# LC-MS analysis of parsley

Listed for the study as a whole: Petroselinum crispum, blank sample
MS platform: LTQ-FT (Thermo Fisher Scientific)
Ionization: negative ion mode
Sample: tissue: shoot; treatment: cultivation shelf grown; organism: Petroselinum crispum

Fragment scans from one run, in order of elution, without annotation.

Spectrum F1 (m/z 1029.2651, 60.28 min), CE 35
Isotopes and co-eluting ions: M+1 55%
471.1936	4
683.2075	6
736.6053	9
822.1584	7
889.3187	4
985.2019	36
986.3777	100

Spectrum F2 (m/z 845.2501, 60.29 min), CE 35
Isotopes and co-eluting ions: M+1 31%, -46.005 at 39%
398.9578	25
535.2852	29
703.4472	42
741.4188	31
783.6807	36
799.1761	32
800.3373	100
801.4188	72
823.0163	23
827.4581	51

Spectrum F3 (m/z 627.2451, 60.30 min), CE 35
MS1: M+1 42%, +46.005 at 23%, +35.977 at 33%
581.2476	5
583.3205	100
609.3203	9

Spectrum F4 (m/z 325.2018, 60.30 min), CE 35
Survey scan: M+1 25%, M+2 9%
171.1113	79
185.0964	51
201.1229	52
219.2274	49
235.0958	53
237.1970	78
249.2456	38
255.2947	37
289.3271	100
307.2025	80

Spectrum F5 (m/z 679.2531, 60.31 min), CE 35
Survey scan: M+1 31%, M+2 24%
518.4107	15
548.1589	18
551.6215	12
580.2891	13
584.0502	22
605.3919	10
606.4882	29
635.3508	18
636.3097	100
662.3828	38

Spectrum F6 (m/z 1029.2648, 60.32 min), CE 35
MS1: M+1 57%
592.5101	5
618.3835	4
668.4613	7
719.9769	6
904.2832	7
912.0570	4
975.9534	6
985.2854	33
986.2224	100
1002.7043	3

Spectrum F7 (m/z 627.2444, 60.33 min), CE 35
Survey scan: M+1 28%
491.2313	3
544.7624	4
581.3050	6
583.3906	100
609.3851	7

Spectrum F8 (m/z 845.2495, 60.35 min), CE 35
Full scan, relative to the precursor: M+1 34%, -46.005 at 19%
488.2870	31
545.2507	21
588.8999	17
601.4995	17
646.0693	19
676.3089	30
799.5283	25
801.3759	100
802.3443	20
803.4634	24

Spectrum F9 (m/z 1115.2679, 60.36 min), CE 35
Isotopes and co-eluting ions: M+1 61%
660.3426	23
703.6292	14
801.7640	21
924.8047	13
986.5563	22
1028.1292	41
1029.1437	60
1071.8881	35
1073.2290	100
1098.7565	20

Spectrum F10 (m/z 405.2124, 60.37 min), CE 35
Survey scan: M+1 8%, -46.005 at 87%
191.1542	9
201.0354	11
341.3663	19
343.1719	15
359.2325	100
361.1868	34
367.0250	12
369.2975	11
382.3513	9
387.3384	47

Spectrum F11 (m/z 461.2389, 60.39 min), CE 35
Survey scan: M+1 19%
317.1624	100
358.9815	65
374.2085	12
398.8485	75
415.1748	25
417.2445	22
418.1364	22
425.0364	11
443.4364	42
446.3279	10

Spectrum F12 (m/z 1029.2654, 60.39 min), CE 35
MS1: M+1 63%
488.6782	6
617.4610	22
627.2910	8
692.1595	9
892.8900	6
909.7694	7
948.7296	8
984.5574	14
985.3407	100
997.7770	7

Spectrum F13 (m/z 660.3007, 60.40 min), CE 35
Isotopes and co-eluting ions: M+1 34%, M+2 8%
254.1230	27
272.1894	100
356.1319	6
387.3947	29
524.2637	11
525.3891	10
536.1461	21
537.2895	47
628.2709	35
642.1819	9

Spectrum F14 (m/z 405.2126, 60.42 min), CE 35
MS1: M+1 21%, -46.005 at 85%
197.1008	8
201.0122	19
307.2771	8
329.0258	17
341.4037	16
358.0111	21
359.3880	100
361.2537	13
377.3327	25
387.1048	30

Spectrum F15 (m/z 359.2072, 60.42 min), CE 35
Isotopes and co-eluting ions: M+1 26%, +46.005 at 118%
213.1406	5
279.3155	8
297.2005	16
299.2445	9
313.1653	13
315.1749	22
326.2340	43
327.2672	21
341.3232	100
344.0955	10

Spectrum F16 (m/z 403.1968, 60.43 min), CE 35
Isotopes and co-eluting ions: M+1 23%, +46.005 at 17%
237.1849	26
306.8929	14
309.1060	15
329.0750	58
339.3137	30
357.3030	100
359.3835	40
361.1424	27
375.1676	23
385.3271	65

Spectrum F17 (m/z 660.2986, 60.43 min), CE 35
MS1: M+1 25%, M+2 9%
254.1625	28
272.1186	100
387.3139	26
524.3165	13
536.3337	21
537.2360	57
597.3008	6
627.3235	14
628.3604	26
642.3416	9

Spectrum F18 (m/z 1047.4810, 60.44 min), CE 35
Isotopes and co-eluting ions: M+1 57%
487.5441	14
780.4188	22
807.6318	14
871.3513	12
989.1893	21
1003.4771	100
1006.0530	19

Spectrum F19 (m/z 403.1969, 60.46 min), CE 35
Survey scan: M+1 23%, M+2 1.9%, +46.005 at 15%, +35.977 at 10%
275.2256	10
305.1119	12
327.2181	13
339.2527	24
343.0547	12
357.1480	100
359.0952	36
371.3046	22
384.7436	14
385.3660	34

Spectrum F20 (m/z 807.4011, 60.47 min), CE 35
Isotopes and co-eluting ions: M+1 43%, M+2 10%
359.0919	37
615.1446	43
619.2311	61
631.6880	40
695.6849	61
761.0726	56
763.0373	100
763.9500	64
777.9028	47
789.2803	87

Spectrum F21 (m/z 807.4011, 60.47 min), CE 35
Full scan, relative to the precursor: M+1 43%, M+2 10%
306.2380	63
389.1758	52
597.3310	87
663.5601	51
722.1804	100
730.4106	44
742.4986	40
764.0997	40
786.6286	52
789.6505	47

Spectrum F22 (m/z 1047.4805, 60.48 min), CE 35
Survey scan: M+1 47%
533.5478	20
541.1342	26
543.2084	52
605.6078	70
720.3978	24
745.3921	44
897.1064	23
937.3990	29
989.6042	20
1029.5032	100

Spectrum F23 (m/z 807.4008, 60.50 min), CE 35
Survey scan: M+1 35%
358.9622	100
429.4478	59
540.4510	34
583.0833	24
629.3828	22
635.5908	29
760.7101	27
763.1450	78
774.8935	59
799.4382	39

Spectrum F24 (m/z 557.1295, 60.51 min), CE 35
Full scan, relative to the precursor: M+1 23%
471.1636	3
513.1481	100
535.1936	5

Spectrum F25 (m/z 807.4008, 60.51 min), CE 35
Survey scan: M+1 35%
360.1352	95
619.3384	54
632.5835	61
651.3125	50
722.7180	67
730.6549	100
762.0692	51
763.8443	74
764.5228	94
776.3759	59

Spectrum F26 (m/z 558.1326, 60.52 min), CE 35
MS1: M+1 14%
472.1464	4
513.4273	50
514.2437	100
535.5807	23

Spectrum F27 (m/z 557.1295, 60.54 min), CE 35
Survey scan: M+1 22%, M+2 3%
471.1924	3
513.1555	100
535.0585	4

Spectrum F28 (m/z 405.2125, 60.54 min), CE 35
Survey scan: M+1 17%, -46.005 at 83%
310.0224	23
310.9409	100
313.9525	25
318.9260	27
360.2265	53
362.2833	31
363.3156	72
370.3278	21
379.3202	29
385.2079	25

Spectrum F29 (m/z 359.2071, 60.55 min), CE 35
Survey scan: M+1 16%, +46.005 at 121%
227.2513	15
272.3201	13
279.2340	21
281.2248	13
297.2136	36
316.0847	31
324.0291	17
327.3368	15
327.9922	18
342.2349	100

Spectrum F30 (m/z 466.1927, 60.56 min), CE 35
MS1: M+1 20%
153.0361	12
333.2503	12
359.1506	100
391.2547	8
402.8484	7
404.3772	6
419.4472	12
422.3922	7
423.3002	6
448.3896	21

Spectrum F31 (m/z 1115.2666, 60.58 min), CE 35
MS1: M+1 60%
535.3278	30
703.9845	10
780.5257	11
985.8615	8
1027.2554	45
1028.2290	95
1030.4672	17
1071.2286	19
1072.0564	100
1097.6636	13

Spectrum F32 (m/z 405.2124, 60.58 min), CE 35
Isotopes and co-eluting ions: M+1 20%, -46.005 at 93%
310.1534	13
311.1264	100
316.2926	15
326.3516	21
360.1640	16
367.9633	14
370.3796	18
375.3440	20
387.2962	44
388.4710	14

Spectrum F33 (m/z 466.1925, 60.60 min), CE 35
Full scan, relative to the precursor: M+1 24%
153.0477	13
333.2521	17
359.1018	100
402.8423	22
404.1567	11
419.3609	16
420.4335	23
430.0262	10
448.1718	63
449.4358	13

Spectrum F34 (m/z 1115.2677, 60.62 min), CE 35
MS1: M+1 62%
659.0739	35
703.0638	22
772.1908	10
863.6445	10
952.4409	9
1027.1572	100
1028.5778	15
1029.2869	22
1065.2222	16
1071.0417	92

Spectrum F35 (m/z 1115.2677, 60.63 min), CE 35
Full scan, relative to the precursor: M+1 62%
656.9182	25
659.4376	31
721.6149	17
794.2401	42
985.9785	15
1027.6818	73
1028.3403	100
1033.0874	17
1071.9672	56
1098.7156	47

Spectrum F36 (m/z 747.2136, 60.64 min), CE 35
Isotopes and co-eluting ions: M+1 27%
489.1734	12
564.4747	9
571.2348	9
585.2853	9
605.3806	20
671.3464	8
701.2745	21
701.9012	20
703.1772	100
729.1440	11

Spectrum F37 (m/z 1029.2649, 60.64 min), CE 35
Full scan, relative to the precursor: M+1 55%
325.0985	6
589.1507	6
601.4236	9
659.3069	7
770.0109	6
885.1965	8
943.7809	11
985.2871	100
1010.8809	7
1011.5878	12

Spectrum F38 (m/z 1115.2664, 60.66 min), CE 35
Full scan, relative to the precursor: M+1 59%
367.0572	8
659.4868	7
702.8341	11
823.9164	10
831.3169	7
985.3373	18
999.2717	7
1027.0916	100
1070.4259	10
1071.1731	48

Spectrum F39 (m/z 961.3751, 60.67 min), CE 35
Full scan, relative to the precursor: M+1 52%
563.3196	100
564.0306	5
587.3460	10
605.2416	5
631.1838	12
917.4684	21

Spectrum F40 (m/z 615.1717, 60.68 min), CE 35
425.1926	16
427.1580	50
451.1021	32
469.2801	100
471.1868	100
513.1367	24
525.4830	22
553.3911	42
571.2741	26
597.2200	30

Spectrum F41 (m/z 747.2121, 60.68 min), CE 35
585.0424	21
603.4290	22
641.7239	12
659.2024	23
686.4039	12
700.8901	15
703.0712	100
727.5415	10
728.8139	23
729.4863	32

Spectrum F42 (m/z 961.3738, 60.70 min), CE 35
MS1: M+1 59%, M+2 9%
527.2791	3
563.2325	100
564.2617	9
587.2379	10
605.3941	5
631.2717	20
917.3947	26

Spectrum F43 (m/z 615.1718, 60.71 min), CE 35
307.1265	34
427.3029	44
451.3771	25
468.7407	38
469.3600	92
471.2223	100
513.2050	29
553.2894	43
571.3937	31
597.4498	35

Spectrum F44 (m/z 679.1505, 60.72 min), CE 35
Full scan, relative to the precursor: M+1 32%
634.5922	5
635.2483	100

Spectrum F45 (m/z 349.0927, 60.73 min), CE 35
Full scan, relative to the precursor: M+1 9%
118.9524	3
163.0567	3
200.9936	100
330.3226	7
331.2891	3

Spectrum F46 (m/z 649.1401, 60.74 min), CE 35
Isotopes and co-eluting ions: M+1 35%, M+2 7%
586.2948	3
605.2485	100
630.8171	7
631.6254	5

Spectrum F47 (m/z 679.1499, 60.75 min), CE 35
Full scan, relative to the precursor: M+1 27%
504.1320	5
635.2350	100

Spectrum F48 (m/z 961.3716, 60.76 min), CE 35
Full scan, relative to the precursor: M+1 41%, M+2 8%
527.0466	12
528.4965	19
563.2491	100
564.3110	86
587.4263	19
588.3350	12
631.0255	11
632.1211	18
918.5500	58
925.4302	10

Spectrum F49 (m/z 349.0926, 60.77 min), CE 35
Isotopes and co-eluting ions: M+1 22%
144.9916	8
201.0416	100
214.9555	3
253.0397	4
303.1466	7
313.2553	7
329.2935	4
330.3281	4
331.3231	4

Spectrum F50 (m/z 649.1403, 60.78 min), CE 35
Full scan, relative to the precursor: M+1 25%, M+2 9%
605.2988	100
630.2227	6
631.4006	8

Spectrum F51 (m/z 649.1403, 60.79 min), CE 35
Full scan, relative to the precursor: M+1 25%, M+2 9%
298.3304	9
299.1615	10
442.1414	19
473.5031	8
603.6911	7
605.3112	13
606.3087	100
614.2922	9
631.5403	30
632.3366	27

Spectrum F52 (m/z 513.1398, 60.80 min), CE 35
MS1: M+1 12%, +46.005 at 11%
162.9800	44
186.9873	4
263.0634	3
289.2779	12
324.8495	4
349.2557	100
367.2955	6
425.1996	5
469.2972	33
495.0862	13

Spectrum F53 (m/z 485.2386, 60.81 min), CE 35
191.0903	100
253.2434	9
311.1123	11
318.0052	7
323.3248	9
389.1180	13
439.1543	14
441.4330	8
449.1977	26
470.4144	8

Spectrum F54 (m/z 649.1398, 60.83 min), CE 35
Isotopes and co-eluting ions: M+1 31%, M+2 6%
299.0677	8
329.0692	8
442.3705	42
534.6522	7
549.1646	10
587.3986	8
605.6731	53
606.3921	100
631.0767	14
632.3086	68

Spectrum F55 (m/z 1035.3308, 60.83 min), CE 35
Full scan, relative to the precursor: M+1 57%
545.1166	29
587.5009	59
839.0984	46
905.9650	27
937.7383	63
971.3984	42
975.5282	21
991.8058	86
1003.3947	48
1018.6066	100

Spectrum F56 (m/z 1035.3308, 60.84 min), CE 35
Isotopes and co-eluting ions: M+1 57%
320.2276	40
440.0592	36
596.3762	43
642.0585	98
657.4964	30
729.5431	47
856.7344	100
891.4152	34
922.5588	63
992.3840	64

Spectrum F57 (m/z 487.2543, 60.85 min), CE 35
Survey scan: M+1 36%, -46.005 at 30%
191.0758	7
271.3379	4
294.9878	6
374.7672	4
381.1310	6
399.1768	4
431.3976	7
441.2668	100
451.5231	4
469.4124	9

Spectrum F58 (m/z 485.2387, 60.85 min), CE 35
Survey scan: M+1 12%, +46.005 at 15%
173.1544	12
190.9655	100
235.1624	13
311.2762	9
365.4245	9
421.4110	10
439.3832	22
449.3040	13
450.3774	11
467.3003	29

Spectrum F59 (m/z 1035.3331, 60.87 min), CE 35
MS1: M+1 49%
637.6422	20
673.2330	100
915.6451	40
936.5594	41
947.6887	22
949.7571	21
966.2307	18
973.5093	51
976.7930	52
990.0159	77

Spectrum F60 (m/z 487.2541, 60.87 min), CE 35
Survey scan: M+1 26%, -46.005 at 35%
441.1581	100
451.4206	9
469.2739	8

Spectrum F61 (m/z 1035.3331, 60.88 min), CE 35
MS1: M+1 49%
725.4623	10
770.2751	17
874.2513	14
904.4790	7
921.5698	11
949.8428	13
992.5317	100
1005.9397	39
1006.5616	24
1017.6957	7

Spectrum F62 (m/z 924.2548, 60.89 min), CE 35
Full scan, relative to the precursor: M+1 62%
838.4252	5
880.3436	100

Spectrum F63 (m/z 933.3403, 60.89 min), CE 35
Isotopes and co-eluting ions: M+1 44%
810.1912	4
889.4064	100
914.8807	10
918.9815	4

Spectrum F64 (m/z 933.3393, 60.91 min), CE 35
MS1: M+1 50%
563.2882	4
765.5292	4
829.4999	4
889.3936	100
915.3002	8

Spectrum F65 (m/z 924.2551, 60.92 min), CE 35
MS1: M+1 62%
838.3974	6
880.3637	100

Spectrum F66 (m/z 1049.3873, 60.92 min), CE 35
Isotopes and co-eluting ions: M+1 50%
587.0981	33
646.5077	43
855.3098	75
863.1083	49
951.6102	75
961.4933	63
963.9298	52
990.6122	100
1010.2576	32
1021.3540	60

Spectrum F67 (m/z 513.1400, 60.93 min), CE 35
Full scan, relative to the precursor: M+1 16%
163.0647	84
291.3355	12
325.1052	21
349.1113	100
381.1735	8
455.7621	6
467.1621	10
469.3223	67
491.2197	19
495.1782	6

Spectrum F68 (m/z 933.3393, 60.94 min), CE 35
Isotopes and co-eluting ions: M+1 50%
390.2618	5
653.7005	6
808.4488	5
870.4282	4
889.3350	38
890.4066	100
892.4576	4
898.9261	9
915.6765	5
919.1846	7

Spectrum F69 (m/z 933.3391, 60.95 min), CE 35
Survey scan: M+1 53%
587.2770	3
758.4481	5
815.3455	8
842.3706	5
848.3488	4
872.4395	3
886.1172	6
889.4197	45
890.4285	100
915.6182	6

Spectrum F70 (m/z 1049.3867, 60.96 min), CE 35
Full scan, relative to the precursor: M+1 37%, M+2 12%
543.4033	35
579.0504	23
712.8269	71
777.0007	29
813.4916	36
913.6895	17
929.0179	28
1005.0461	100
1031.4230	13
1032.3568	24

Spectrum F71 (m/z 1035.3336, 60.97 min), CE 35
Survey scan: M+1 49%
489.5395	44
635.9579	60
674.4252	49
872.3738	57
945.5210	100
957.3694	49
970.9397	23
992.5656	92
993.7767	57
1021.2568	67

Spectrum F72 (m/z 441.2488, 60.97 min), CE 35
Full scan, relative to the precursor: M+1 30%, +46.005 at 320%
307.3810	15
323.2749	15
325.2049	14
339.2353	29
373.8297	11
381.1087	100
395.2096	34
397.2721	38
399.2138	25
423.2179	36

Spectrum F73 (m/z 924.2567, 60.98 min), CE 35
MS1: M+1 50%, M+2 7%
880.4792	44
881.4276	100

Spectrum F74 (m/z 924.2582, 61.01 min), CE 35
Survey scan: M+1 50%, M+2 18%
880.4309	15
881.4334	100

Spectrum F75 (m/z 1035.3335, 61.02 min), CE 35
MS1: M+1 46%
469.1500	9
563.3192	9
589.6051	12
816.8040	9
823.4376	11
991.2671	26
992.4065	25
993.2266	47
1015.0815	100
1019.5684	100

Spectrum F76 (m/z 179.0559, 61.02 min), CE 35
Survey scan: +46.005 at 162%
88.8692	33
117.0029	10
119.0418	14
130.9089	5
135.0517	26
136.9942	4
143.0206	33
158.9811	20
160.9712	100
164.0305	36

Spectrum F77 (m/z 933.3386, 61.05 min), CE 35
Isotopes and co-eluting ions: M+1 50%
316.2997	6
595.1113	4
701.6777	4
754.5379	4
823.6177	5
879.8852	4
890.2260	4
891.3332	100
912.8494	7
917.5392	6

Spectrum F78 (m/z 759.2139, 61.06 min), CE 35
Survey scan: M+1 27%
269.0323	30
563.3802	100
587.2119	45
605.2761	51
696.3258	18
714.1639	17
715.1677	78
729.4266	38
736.9677	39
741.3564	22

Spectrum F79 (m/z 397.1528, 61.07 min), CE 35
240.9866	100
351.1820	3
379.2944	5

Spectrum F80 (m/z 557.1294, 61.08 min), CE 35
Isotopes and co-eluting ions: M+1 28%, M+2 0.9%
349.2756	3
471.2715	4
513.1508	100

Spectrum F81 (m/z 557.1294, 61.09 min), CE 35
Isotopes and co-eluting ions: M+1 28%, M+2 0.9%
472.3737	4
514.1011	100

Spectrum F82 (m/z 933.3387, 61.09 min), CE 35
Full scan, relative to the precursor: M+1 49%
801.4703	4
848.5289	3
855.2930	3
890.5762	13
891.4505	100
913.1630	5

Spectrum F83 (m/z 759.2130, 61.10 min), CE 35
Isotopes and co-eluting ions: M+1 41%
481.4225	26
483.6678	31
563.4337	32
587.2558	100
605.4010	56
713.1386	42
715.2875	39
736.0923	25
739.0327	24
741.0911	51

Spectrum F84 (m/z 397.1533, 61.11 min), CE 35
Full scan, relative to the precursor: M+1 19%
138.8893	3
241.0093	100

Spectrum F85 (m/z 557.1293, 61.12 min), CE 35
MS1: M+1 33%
472.2465	3
513.5388	15
514.2146	100

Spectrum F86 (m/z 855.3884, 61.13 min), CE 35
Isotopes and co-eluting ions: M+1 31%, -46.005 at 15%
286.8007	13
371.4214	21
383.2145	16
613.6077	14
619.1193	26
677.7354	16
767.2493	25
807.8209	16
811.4986	100
837.2525	52

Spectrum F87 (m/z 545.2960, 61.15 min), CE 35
269.1137	100
270.1601	35
323.8438	25
431.2684	30
483.7717	20
485.2181	28
499.3083	71
501.2977	24
503.5477	50
527.3395	24

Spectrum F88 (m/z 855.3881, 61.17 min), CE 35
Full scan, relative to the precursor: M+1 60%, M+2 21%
268.9213	16
477.2731	17
494.9877	33
582.0002	31
639.5706	18
695.2794	30
809.3373	24
811.3217	100
823.3638	38
837.5994	19

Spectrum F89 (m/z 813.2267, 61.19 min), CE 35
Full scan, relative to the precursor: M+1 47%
561.3519	54
587.6223	64
605.0917	70
637.3506	73
733.5458	53
753.2496	89
767.0955	52
769.1867	96
794.1011	100
795.2941	50

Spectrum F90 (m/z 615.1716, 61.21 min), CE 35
325.2051	16
427.2203	43
451.3441	20
468.5404	16
469.2886	83
471.2131	100
509.2314	17
513.1749	18
553.3836	36
596.5908	16

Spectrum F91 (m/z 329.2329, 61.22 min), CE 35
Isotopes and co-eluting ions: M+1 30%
139.0097	7
171.1184	96
197.0499	6
201.1370	8
211.1180	56
229.2272	83
291.3334	11
293.3163	73
309.3511	14
311.3287	100

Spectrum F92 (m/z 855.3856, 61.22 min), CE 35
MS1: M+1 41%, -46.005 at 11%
588.0712	9
765.3243	12
770.3370	11
808.2957	11
809.7997	12
810.5407	9
811.8012	13
812.4322	100
833.7587	11
848.2563	10

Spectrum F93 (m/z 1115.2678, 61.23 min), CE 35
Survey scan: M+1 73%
469.4057	40
978.2688	49
993.3965	50
1026.2507	78
1027.1316	48
1038.0975	66
1041.6124	38
1052.4408	62
1067.1128	48
1070.8091	100

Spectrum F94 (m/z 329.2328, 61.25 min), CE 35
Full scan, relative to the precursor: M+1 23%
139.1347	6
171.0371	98
201.1976	8
209.0320	6
211.2095	47
229.1226	95
291.3414	7
293.2924	65
309.3432	12
311.2394	100

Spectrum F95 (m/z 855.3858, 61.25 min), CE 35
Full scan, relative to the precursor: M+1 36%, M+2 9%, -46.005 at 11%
511.5529	11
545.3315	12
577.2004	9
587.2866	14
772.0335	9
793.3912	20
810.9243	23
811.7266	21
812.3294	100
838.3481	10

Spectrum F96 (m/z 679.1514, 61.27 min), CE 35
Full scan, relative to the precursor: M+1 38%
535.2490	5
634.7070	5
635.3448	100
643.4449	3

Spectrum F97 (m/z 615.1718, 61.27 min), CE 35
307.2017	31
427.3235	52
451.1573	35
469.2409	94
471.2626	100
509.3264	17
553.3646	20
570.6469	25
571.4436	16
597.3146	16

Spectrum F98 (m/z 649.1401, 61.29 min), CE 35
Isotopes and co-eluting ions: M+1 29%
586.6232	3
605.2344	100
613.2382	3
627.5170	4
631.3625	9

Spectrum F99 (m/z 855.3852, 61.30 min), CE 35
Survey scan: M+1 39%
502.9950	10
587.0532	29
605.3010	8
700.2379	9
777.3317	12
793.3660	13
810.5659	15
813.3423	100
825.3714	8
839.4711	8

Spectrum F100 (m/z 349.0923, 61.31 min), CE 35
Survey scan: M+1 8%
119.0479	3
144.9316	6
162.9989	6
201.0559	100
303.3354	4
305.2431	6
330.2097	5
331.2280	4
